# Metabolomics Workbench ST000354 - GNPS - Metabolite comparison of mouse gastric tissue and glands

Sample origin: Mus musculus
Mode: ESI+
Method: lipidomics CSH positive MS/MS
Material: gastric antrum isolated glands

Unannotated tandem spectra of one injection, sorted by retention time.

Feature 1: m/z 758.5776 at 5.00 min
|mass/charge|Rel. Int.|
|---:|---:|
|184.0738|423|
|185.0770|26|
|758.5716|999|

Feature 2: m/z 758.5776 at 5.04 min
|mass/charge|Rel. Int.|
|---:|---:|
|184.0737|441|
|185.0769|27|
|758.5722|999|

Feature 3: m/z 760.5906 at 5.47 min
|mass/charge|Rel. Int.|
|---:|---:|
|184.0736|407|
|185.0766|21|
|760.5861|999|

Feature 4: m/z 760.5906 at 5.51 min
|mass/charge|Rel. Int.|
|---:|---:|
|184.0734|428|
|185.0764|25|
|760.5865|999|

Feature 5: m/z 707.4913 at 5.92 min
|mass/charge|Rel. Int.|
|---:|---:|
|607.3912|10|
|608.3951|7|
|663.4532|33|
|664.4564|16|
|707.4914|999|

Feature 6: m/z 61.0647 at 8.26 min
|mass/charge|Rel. Int.|
|---:|---:|
|61.0589|999|
|61.1017|67|

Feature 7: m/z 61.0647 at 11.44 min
|mass/charge|Rel. Int.|
|---:|---:|
|61.0368|999|

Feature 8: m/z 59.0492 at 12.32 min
|mass/charge|Rel. Int.|
|---:|---:|
|59.0603|999|
|59.1001|17|
|59.2239|24|
|59.4442|30|

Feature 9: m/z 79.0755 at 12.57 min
|mass/charge|Rel. Int.|
|---:|---:|
|52.0303|53|
|53.0380|999|
|55.0532|86|
|65.0380|262|
|66.0463|273|
|77.0383|284|

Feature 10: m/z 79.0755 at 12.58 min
|mass/charge|Rel. Int.|
|---:|---:|
|50.0143|216|
|51.0227|735|
|53.0380|999|
|55.0538|206|
|65.0379|102|
|66.0461|242|
|77.0386|454|

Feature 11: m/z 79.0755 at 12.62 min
|mass/charge|Rel. Int.|
|---:|---:|
|53.0380|999|
|55.0528|66|
|65.0375|231|
|66.0459|108|
|77.0381|301|

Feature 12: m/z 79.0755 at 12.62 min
|mass/charge|Rel. Int.|
|---:|---:|
|50.0160|145|
|51.0228|999|
|53.0383|619|
|55.0541|106|
|63.0215|55|
|65.0383|169|
|66.0464|298|
|67.0393|50|
|77.0388|631|
